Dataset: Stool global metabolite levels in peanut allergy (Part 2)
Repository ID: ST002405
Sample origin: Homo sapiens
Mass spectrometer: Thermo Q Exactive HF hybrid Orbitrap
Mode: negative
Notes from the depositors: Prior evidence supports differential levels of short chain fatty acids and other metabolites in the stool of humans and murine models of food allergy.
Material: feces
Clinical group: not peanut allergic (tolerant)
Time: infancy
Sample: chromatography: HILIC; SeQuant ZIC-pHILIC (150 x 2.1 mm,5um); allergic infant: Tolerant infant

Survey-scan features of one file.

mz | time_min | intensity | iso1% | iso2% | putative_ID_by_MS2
116.0707 | 0.13 | 1.3e6 | 1 | - |
84.0080 | 0.13 | 1.1e6 | - | - |
281.2486 | 0.13 | 9.3e5 | 11 | - |
157.1227 | 0.13 | 8.2e5 | 6 | - |
101.0597 | 0.13 | 8.1e5 | - | - |
143.0706 | 0.13 | 5.5e5 | 4 | - |
143.1070 | 0.13 | 4.5e5 | 4 | - |
115.0755 | 0.13 | 3.1e5 | - | - |
91.0210 | 0.15 | 2.2e6 | - | - |
88.0394 | 0.15 | 8.9e5 | - | - |
93.0335 | 0.15 | 5.4e5 | - | - |
233.1657 | 0.22 | 4.0e5 | - | - |
106.0400 | 1.19 | 3.1e5 | 4 | - |
188.9388 | 1.73 | 4.8e5 | - | - |
166.0536 | 2.24 | 5.8e5 | - | - |
146.9651 | 2.28 | 6.7e5 | - | - |
94.9795 | 2.37 | 1.6e6 | - | - |
100.9845 | 2.37 | 1.1e6 | 1 | - |
144.9746 | 2.37 | 6.8e5 | 1 | - |
219.1751 | 2.64 | 1.4e6 | 11 | 1 |
465.3046 | 2.66 | 2.1e6 | 20 | 3 |
481.2995 | 2.71 | 2.3e6 | 24 | 3 |
280.1245 | 2.71 | 1.4e6 | 24 | - |
311.1687 | 2.80 | 7.8e6 | 12 | 3 | C17H27O3S-
325.1843 | 2.80 | 4.0e6 | 13 | 3 | C18H29O3S-
283.2642 | 2.80 | 3.0e6 | 14 | 1 |
295.2642 | 2.80 | 1.4e6 | 16 | - |
289.1296 | 2.80 | 1.1e6 | 23 | - |
307.2642 | 2.80 | 6.6e5 | 20 | - |
309.2800 | 2.80 | 5.8e5 | 21 | - |
281.2487 | 2.83 | 2.1e7 | 19 | 1 |
279.2331 | 2.83 | 9.8e6 | 15 | - |
297.1530 | 2.83 | 4.6e6 | 12 | 3 |
337.2055 | 2.83 | 3.6e6 | 12 | 28 |
288.1219 | 2.83 | 2.7e6 | 21 | - |
305.2486 | 2.83 | 2.1e6 | 17 | - |
303.2329 | 2.83 | 1.0e6 | 21 | - |
497.2944 | 2.83 | 9.2e5 | 32 | - |
287.1140 | 2.83 | 8.8e5 | 30 | - |
327.2328 | 2.83 | 7.3e5 | 25 | - |
499.3103 | 2.83 | 3.5e5 | 25 | - |
316.1350 | 2.83 | 3.5e5 | 38 | - |
267.2331 | 2.83 | 3.4e5 | 22 | - |
317.1427 | 2.83 | 3.3e5 | 34 | - |
325.1403 | 2.83 | 3.1e5 | 27 | - |
255.2330 | 2.85 | 2.1e7 | 16 | 1 |
295.1115 | 2.85 | 2.6e6 | 22 | - |
294.1038 | 2.85 | 5.2e5 | 29 | - |
367.1583 | 2.85 | 3.2e5 | 29 | - |
299.2592 | 2.89 | 5.8e6 | 13 | 1 |
513.2893 | 2.89 | 4.0e6 | 21 | - |
397.2053 | 2.89 | 1.6e6 | 21 | 4 |
411.1847 | 2.89 | 1.6e6 | 16 | - |
253.2174 | 2.89 | 8.4e5 | 12 | - |
511.2733 | 2.89 | 6.1e5 | 29 | - |
336.1594 | 2.89 | 3.8e5 | - | - |
515.3049 | 2.92 | 3.6e6 | 25 | 3 |
297.2435 | 2.92 | 3.2e6 | 14 | - |
296.1193 | 2.92 | 2.1e6 | 22 | - |
426.1957 | 2.92 | 1.5e6 | 22 | - |
227.2013 | 2.92 | 1.5e6 | 14 | - |
257.1758 | 2.92 | 1.1e6 | 13 | - |
279.6142 | 2.92 | 1.0e6 | 27 | - |
303.1089 | 2.92 | 7.6e5 | 27 | - |
208.0771 | 2.92 | 4.7e5 | 21 | - |
527.2685 | 2.92 | 4.5e5 | 28 | - |
247.1356 | 2.92 | 4.4e5 | - | - |
353.2001 | 2.92 | 3.3e5 | 18 | - |
413.2005 | 2.94 | 5.4e6 | 16 | 4 |
239.1196 | 2.94 | 5.1e5 | 25 | - |
271.2280 | 2.97 | 1.6e6 | 12 | - |
199.1700 | 2.97 | 1.2e6 | 10 | - |
273.1531 | 2.97 | 3.2e5 | 22 | - |
238.0774 | 2.99 | 3.2e6 | 18 | - |
529.2842 | 2.99 | 1.8e6 | 28 | - |
453.2317 | 2.99 | 1.7e6 | 23 | 3 |
226.1120 | 3.02 | 3.2e7 | 27 | - |
227.1100 | 3.02 | 1.1e6 | 22 | - |
415.2160 | 3.02 | 7.4e5 | 25 | 6 |
239.0852 | 3.02 | 6.2e5 | 22 | - |
283.1461 | 3.02 | 3.2e5 | 24 | - |
171.1385 | 3.04 | 2.0e6 | 7 | - |
233.1197 | 3.04 | 1.1e6 | - | - |
315.2539 | 3.04 | 6.1e5 | 19 | - |
266.6065 | 3.04 | 6.0e5 | 27 | - |
224.0965 | 3.04 | 4.7e5 | 22 | - |
427.1794 | 3.04 | 4.3e5 | 19 | - |
255.1332 | 3.07 | 4.3e6 | 22 | - |
227.1197 | 3.07 | 3.8e6 | 22 | - |
297.1272 | 3.07 | 2.8e6 | 22 | - |
254.1252 | 3.07 | 5.4e5 | 24 | - |
232.1119 | 3.07 | 4.0e5 | 30 | - |
545.2790 | 3.07 | 3.4e5 | 32 | - |
531.3001 | 3.10 | 4.2e6 | 23 | 3 |
225.1043 | 3.10 | 2.6e6 | 19 | - |
429.1953 | 3.10 | 1.8e6 | 21 | 3 |
157.1228 | 3.10 | 7.7e5 | - | - |
232.0772 | 3.10 | 4.4e5 | 20 | - |
304.1166 | 3.10 | 3.6e5 | - | - |
248.1292 | 3.12 | 7.3e5 | - | - |
443.1741 | 3.12 | 3.2e5 | 29 | - |
321.2070 | 3.15 | 5.0e5 | 16 | - |
256.1408 | 3.15 | 4.5e5 | 28 | - |
385.1688 | 3.15 | 4.1e5 | - | - |
243.1148 | 3.18 | 1.6e6 | 18 | - |
213.1041 | 3.20 | 4.5e6 | 20 | - |
214.1446 | 3.20 | 1.1e6 | 9 | - |
143.1069 | 3.22 | 2.7e6 | 4 | - |
245.0670 | 3.22 | 1.9e6 | - | - |
262.1227 | 3.22 | 1.3e6 | 23 | - |
227.1285 | 3.22 | 7.7e5 | 9 | - |
305.1184 | 3.22 | 5.4e5 | - | - |
418.2138 | 3.22 | 5.2e5 | 22 | - |
274.6039 | 3.22 | 4.4e5 | 34 | - |
263.1306 | 3.25 | 5.6e6 | 22 | - |
389.2699 | 3.25 | 3.1e6 | 18 | 2 |
175.0881 | 3.25 | 1.2e6 | 12 | - |
329.2331 | 3.25 | 3.7e5 | 24 | - |
517.2840 | 3.25 | 3.7e5 | 27 | - |
233.1018 | 3.28 | 5.4e6 | 22 | - |
208.0976 | 3.28 | 4.1e6 | 8 | - |
431.2107 | 3.28 | 1.7e6 | 22 | 3 |
232.1012 | 3.28 | 8.8e5 | - | - |
232.0941 | 3.28 | 7.6e5 | - | - |
211.1449 | 3.28 | 6.8e5 | 9 | - |
351.1846 | 3.28 | 6.8e5 | - | - |
212.0961 | 3.32 | 2.2e6 | 13 | - |
449.3270 | 3.32 | 1.0e6 | 29 | - |
257.1658 | 3.32 | 9.7e5 | 15 | - |
264.1383 | 3.32 | 8.3e5 | 24 | - |
301.1557 | 3.32 | 7.3e5 | 14 | - |
287.6117 | 3.32 | 4.8e5 | 29 | - |
288.6194 | 3.32 | 4.1e5 | - | - |
246.0747 | 3.35 | 3.8e6 | 20 | - |
235.1131 | 3.35 | 1.7e6 | - | - |
389.2082 | 3.35 | 6.6e5 | 25 | - |
463.3065 | 3.35 | 6.5e5 | - | - |
224.0615 | 3.35 | 6.1e5 | 24 | - |
277.1557 | 3.35 | 5.1e5 | 16 | - |
287.1403 | 3.35 | 3.4e5 | - | - |
391.2854 | 3.38 | 4.2e6 | 23 | 3 |
200.1288 | 3.38 | 3.1e6 | 8 | - |
247.0825 | 3.38 | 2.0e6 | 21 | - |
231.0515 | 3.38 | 1.0e6 | 15 | - |
234.1735 | 3.38 | 9.9e5 | 27 | - |
213.1604 | 3.38 | 9.9e5 | - | - |
235.6090 | 3.38 | 7.8e5 | - | - |
479.3012 | 3.38 | 6.2e5 | 30 | - |
295.2461 | 3.38 | 5.4e5 | 32 | - |
435.3118 | 3.38 | 4.7e5 | 29 | - |
220.0938 | 3.38 | 4.1e5 | 27 | - |
138.0553 | 3.38 | 3.9e5 | - | - |
93.0335 | 3.38 | 3.7e5 | - | - |
295.1556 | 3.42 | 7.1e7 | 35 | - |
591.3192 | 3.42 | 1.1e7 | 32 | 6 | C33H43N4O6-
445.1898 | 3.42 | 2.7e6 | 18 | - |
310.1294 | 3.42 | 2.5e6 | 13 | - |
305.1243 | 3.42 | 1.9e6 | 34 | - |
234.0440 | 3.42 | 1.1e6 | 29 | - |
547.2947 | 3.42 | 7.8e5 | 26 | - |
352.1540 | 3.42 | 3.8e5 | 29 | - |
239.1284 | 3.42 | 3.3e5 | - | - |
379.2126 | 3.42 | 3.1e5 | - | - |
234.1096 | 3.45 | 1.4e8 | 26 | - |
294.1480 | 3.45 | 4.7e7 | 30 | - |
589.3033 | 3.45 | 1.8e7 | 32 | - |
199.0759 | 3.45 | 1.6e7 | 10 | - |
469.2265 | 3.45 | 8.5e6 | 21 | 2 |
220.0975 | 3.45 | 3.3e6 | - | - |
243.1709 | 3.45 | 2.3e6 | - | - |
164.9773 | 3.45 | 9.0e5 | - | - |
253.0644 | 3.45 | 8.9e5 | - | - |
295.0636 | 3.45 | 5.4e5 | 33 | - |
261.1148 | 3.45 | 4.4e5 | 28 | - |
194.9878 | 3.45 | 4.0e5 | - | - |
222.1093 | 3.45 | 3.8e5 | - | - |
588.2959 | 3.45 | 3.7e5 | - | - |
309.1348 | 3.45 | 3.7e5 | - | - |
255.1144 | 3.45 | 3.5e5 | - | - |
297.1085 | 3.45 | 3.5e5 | - | - |
461.2909 | 3.45 | 3.4e5 | - | - |
195.0770 | 3.45 | 3.1e5 | - | - |
235.0529 | 3.48 | 4.9e6 | 15 | - |
218.0852 | 3.48 | 4.0e6 | - | - |
221.1014 | 3.48 | 3.9e6 | 13 | - |
465.3220 | 3.48 | 1.9e6 | 26 | - |
301.1373 | 3.48 | 1.6e6 | 19 | - |
481.3174 | 3.48 | 1.4e6 | 27 | - |
235.5531 | 3.48 | 1.4e6 | - | - |
451.3427 | 3.48 | 1.0e6 | 25 | - |
199.1448 | 3.48 | 1.0e6 | - | - |
293.1403 | 3.48 | 9.5e5 | - | - |
263.6278 | 3.48 | 8.3e5 | - | - |
318.1399 | 3.48 | 6.8e5 | 51 | - |
443.2107 | 3.48 | 5.4e5 | 23 | - |
205.1079 | 3.48 | 5.2e5 | - | - |
96.9580 | 3.48 | 4.9e5 | - | - |
403.2491 | 3.48 | 4.7e5 | - | - |
225.0693 | 3.48 | 4.4e5 | - | - |
208.1284 | 3.48 | 4.4e5 | - | - |
107.0492 | 3.48 | 3.9e5 | - | - |
241.1172 | 3.48 | 3.6e5 | - | - |
235.1172 | 3.51 | 6.1e8 | 27 | - |
405.2648 | 3.51 | 1.2e8 | 20 | - |
471.2423 | 3.51 | 4.5e7 | 19 | 2 |
236.1152 | 3.51 | 2.4e7 | 20 | - |
254.0721 | 3.51 | 8.7e6 | 22 | - |
182.0453 | 3.51 | 5.2e6 | 7 | - |
186.1130 | 3.51 | 3.8e6 | 4 | - |
214.0934 | 3.51 | 2.4e6 | 15 | - |
240.0745 | 3.51 | 1.9e6 | 18 | - |
310.1426 | 3.51 | 1.9e6 | 47 | - |
272.1357 | 3.51 | 1.7e6 | 29 | - |
273.1246 | 3.51 | 1.5e6 | - | - |
235.6829 | 3.51 | 1.4e6 | - | - |
303.2178 | 3.51 | 1.3e6 | 33 | - |
267.5961 | 3.51 | 1.1e6 | - | - |
271.1280 | 3.51 | 7.9e5 | - | - |
270.1205 | 3.51 | 7.1e5 | - | - |
533.2425 | 3.51 | 6.8e5 | 21 | - |
335.1616 | 3.51 | 6.5e5 | - | - |
621.2932 | 3.51 | 6.1e5 | 18 | - |
451.3062 | 3.51 | 6.0e5 | - | - |
639.3032 | 3.51 | 5.0e5 | - | - |
263.1401 | 3.51 | 5.0e5 | - | - |
141.0912 | 3.51 | 4.9e5 | - | - |
249.1144 | 3.51 | 4.7e5 | - | - |
437.3271 | 3.51 | 4.4e5 | - | - |
314.2088 | 3.51 | 4.0e5 | - | - |
216.1238 | 3.51 | 3.4e5 | - | - |
335.1431 | 3.51 | 3.3e5 | - | - |
296.1453 | 3.51 | 3.3e5 | - | - |
407.2804 | 3.54 | 9.4e7 | 21 | 2 |
243.1147 | 3.54 | 2.5e7 | 17 | - |
115.0754 | 3.54 | 1.6e7 | 4 | - |
149.0600 | 3.54 | 1.3e7 | 6 | - |
242.1068 | 3.54 | 7.6e6 | 22 | - |
208.0645 | 3.54 | 5.4e6 | - | - |
317.1505 | 3.54 | 4.8e6 | 16 | 19 |
235.1836 | 3.54 | 3.5e6 | 26 | - |
447.2054 | 3.54 | 2.9e6 | 23 | - |
303.1527 | 3.54 | 2.8e6 | 36 | - |
241.0988 | 3.54 | 2.4e6 | 29 | - |
229.1556 | 3.54 | 1.9e6 | 12 | 20 |
178.0869 | 3.54 | 1.7e6 | - | - |
302.1451 | 3.54 | 1.4e6 | 35 | - |
164.1124 | 3.54 | 1.2e6 | - | - |
199.0882 | 3.54 | 1.0e6 | - | - |
421.2596 | 3.54 | 9.9e5 | - | - |
391.2238 | 3.54 | 9.6e5 | - | - |
255.0803 | 3.54 | 9.1e5 | - | - |
221.0832 | 3.54 | 9.0e5 | - | - |
815.5686 | 3.54 | 8.4e5 | 63 | - |
607.3139 | 3.54 | 8.1e5 | 17 | - |
319.1300 | 3.54 | 7.6e5 | - | - |
327.1451 | 3.54 | 7.6e5 | - | - |
300.3544 | 3.54 | 7.6e5 | - | - |
202.1280 | 3.54 | 6.6e5 | - | - |
228.1096 | 3.54 | 6.5e5 | - | - |
315.6335 | 3.54 | 6.3e5 | - | - |
235.9752 | 3.54 | 5.6e5 | - | - |
813.5519 | 3.54 | 5.6e5 | - | - |
244.1125 | 3.54 | 5.5e5 | - | - |
300.1924 | 3.54 | 5.5e5 | - | - |
255.0699 | 3.54 | 5.3e5 | 28 | - |
329.2337 | 3.54 | 5.3e5 | - | - |
879.5292 | 3.54 | 5.2e5 | - | - |
234.2639 | 3.54 | 5.1e5 | - | - |
295.1118 | 3.54 | 4.8e5 | - | - |
405.4147 | 3.54 | 4.8e5 | - | - |
129.0549 | 3.54 | 4.8e5 | - | - |
303.1350 | 3.54 | 4.7e5 | - | - |
347.1136 | 3.54 | 4.6e5 | - | - |
240.6110 | 3.54 | 4.4e5 | - | - |
533.2782 | 3.54 | 4.3e5 | - | - |
198.0801 | 3.54 | 4.1e5 | - | - |
330.2034 | 3.54 | 3.9e5 | - | - |
279.1255 | 3.54 | 3.8e5 | - | - |
296.6167 | 3.54 | 3.7e5 | - | - |
326.1381 | 3.54 | 3.7e5 | - | - |
139.0757 | 3.54 | 3.5e5 | - | - |
210.0599 | 3.54 | 3.4e5 | - | - |
252.6109 | 3.54 | 3.3e5 | - | - |
112.9845 | 3.58 | 1.6e8 | 1 | - |
185.1290 | 3.58 | 6.6e6 | 6 | - |
232.0593 | 3.58 | 5.0e6 | 14 | - |
68.9946 | 3.58 | 3.8e6 | - | - |
206.0819 | 3.58 | 3.7e6 | 17 | - |
204.0696 | 3.58 | 2.8e6 | 7 | - |
174.9854 | 3.58 | 2.8e6 | - | - |
305.1506 | 3.58 | 9.2e5 | - | - |
202.1080 | 3.58 | 8.1e5 | - | - |
196.4046 | 3.58 | 5.0e5 | 49 | - |
485.2217 | 3.58 | 4.4e5 | 24 | - |
232.5957 | 3.58 | 4.2e5 | - | - |
222.0911 | 3.61 | 1.5e6 | 17 | - |
172.0972 | 3.64 | 6.3e6 | 5 | - |
146.0240 | 3.64 | 2.1e6 | 4 | - |
367.1034 | 3.64 | 6.2e5 | 21 | - |
467.3375 | 3.64 | 5.9e5 | 29 | - |
127.0756 | 3.70 | 6.2e5 | - | - |
131.0704 | 3.78 | 2.2e7 | 4 | - |
165.0550 | 3.78 | 2.1e7 | 7 | - |
150.0011 | 3.84 | 4.6e6 | 5 | 2 |
121.0285 | 3.84 | 2.7e6 | 4 | - |
171.1132 | 3.87 | 1.8e7 | 6 | - |
101.0779 | 3.87 | 1.0e6 | - | - |
321.1455 | 3.90 | 1.4e6 | - | - |
165.9783 | 3.95 | 1.0e7 | 4 | 5 |
91.0210 | 3.98 | 2.8e6 | - | - |
101.0786 | 3.98 | 9.1e5 | - | - |
249.0979 | 4.00 | 5.6e6 | - | - |
101.0778 | 4.05 | 1.7e6 | 6 | - |
250.1010 | 4.07 | 3.4e5 | 17 | - |
101.0780 | 4.12 | 1.8e6 | 6 | - |
103.0640 | 4.15 | 4.5e5 | - | - |
101.0784 | 4.17 | 1.8e6 | - | - |
194.0487 | 4.20 | 5.6e5 | 5 | - |
136.0477 | 4.22 | 4.9e5 | - | - |
161.0813 | 4.22 | 4.3e5 | - | - |
180.0153 | 4.22 | 3.8e5 | - | - |
92.0576 | 4.22 | 3.5e5 | - | - |
204.1237 | 4.24 | 1.6e6 | 8 | - |
113.0347 | 4.24 | 3.7e5 | - | - |
100.9848 | 4.24 | 3.3e5 | - | - |
101.0413 | 4.27 | 2.4e6 | 6 | - |
135.0442 | 4.32 | 1.1e7 | - | - |
91.0542 | 4.32 | 8.2e6 | - | - |
101.0597 | 4.34 | 1.7e8 | 6 | - |
127.0505 | 4.34 | 5.7e5 | 5 | - |
145.0498 | 4.38 | 7.2e6 | - | - |
101.0781 | 4.38 | 2.3e6 | 6 | - |
101.0420 | 4.38 | 1.2e6 | - | - |
261.0618 | 4.38 | 7.8e5 | - | - |
116.0708 | 4.40 | 9.2e5 | 3 | - |
175.0606 | 4.48 | 3.3e6 | - | - |
101.0413 | 4.50 | 2.2e6 | - | - |
121.0286 | 4.52 | 3.3e5 | 16 | - |
149.0269 | 4.56 | 1.1e7 | - | - |
101.0417 | 4.56 | 1.7e6 | - | - |
222.0910 | 4.56 | 1.1e6 | 22 | - |
101.0779 | 4.56 | 4.2e5 | - | - |
227.1398 | 4.61 | 4.7e5 | - | - |
190.0538 | 4.63 | 8.1e6 | 5 | 2 |
188.0349 | 4.63 | 1.7e6 | - | - |
262.0697 | 4.63 | 1.4e6 | - | - |
381.2281 | 4.63 | 7.0e5 | - | - |
138.0189 | 4.65 | 1.5e6 | - | - |
263.1037 | 4.65 | 1.1e6 | 13 | - |
112.9847 | 4.65 | 5.6e5 | - | - |
118.0582 | 4.65 | 4.9e5 | - | - |
101.0412 | 4.68 | 1.2e6 | - | - |
121.0287 | 4.68 | 3.3e5 | - | - |
158.0815 | 4.69 | 5.0e6 | - | - |
245.0928 | 4.69 | 5.0e5 | 16 | - |
117.0547 | 4.74 | 1.8e7 | 3 | - |
188.0924 | 4.79 | 9.9e5 | - | - |
87.0585 | 4.84 | 3.5e5 | - | - |
87.0588 | 4.86 | 7.0e5 | - | - |
152.0822 | 4.88 | 3.7e6 | 3 | - |
87.0293 | 4.92 | 1.6e6 | - | - |
125.0346 | 4.96 | 8.9e6 | 2 | - |
87.0293 | 4.96 | 2.7e6 | - | - |
87.0586 | 4.99 | 3.2e6 | - | - |
195.0656 | 4.99 | 6.1e5 | 10 | - |
201.1238 | 4.99 | 4.7e5 | - | - |
119.0162 | 5.03 | 6.5e6 | 2 | 2 |
87.0293 | 5.03 | 4.1e6 | - | - |
229.0806 | 5.05 | 9.7e5 | 19 | - |
112.9847 | 5.05 | 3.2e5 | - | - |
87.0587 | 5.07 | 4.8e6 | 5 | - |
87.0300 | 5.07 | 2.5e6 | - | - |
113.0346 | 5.10 | 1.3e7 | 1 | - |
144.0658 | 5.10 | 2.5e6 | 4 | - |
87.0293 | 5.12 | 5.4e6 | - | - |
87.0733 | 5.15 | 3.7e5 | - | - |
87.0293 | 5.21 | 6.1e6 | 6 | - |
87.2371 | 5.21 | 4.4e5 | - | - |
87.0587 | 5.24 | 5.9e6 | 5 | - |
87.0296 | 5.24 | 5.2e6 | 6 | - |
488.2404 | 5.24 | 4.0e5 | - | - |
244.1122 | 5.24 | 3.7e5 | 32 | - |
87.0298 | 5.27 | 4.7e6 | 7 | - |
244.1173 | 5.29 | 3.8e5 | - | - |
87.0441 | 5.31 | 4.2e8 | 5 | - |
487.2373 | 5.33 | 1.7e6 | - | - |
423.2752 | 5.33 | 1.2e6 | 28 | - |
231.1346 | 5.33 | 4.2e5 | - | - |
180.0329 | 5.35 | 9.8e5 | 11 | - |
145.0498 | 5.35 | 7.2e5 | - | - |
86.8515 | 5.35 | 5.0e5 | - | - |
87.0589 | 5.37 | 5.2e6 | - | - |
138.0553 | 5.37 | 3.9e5 | - | - |
87.0296 | 5.40 | 4.6e6 | 5 | - |
165.0551 | 5.45 | 4.9e5 | - | - |
147.0655 | 5.49 | 5.6e6 | - | - |
87.0588 | 5.49 | 4.5e6 | - | - |
87.0292 | 5.49 | 2.5e6 | - | - |
145.0501 | 5.51 | 9.5e5 | 5 | - |
204.1182 | 5.54 | 4.7e5 | - | - |
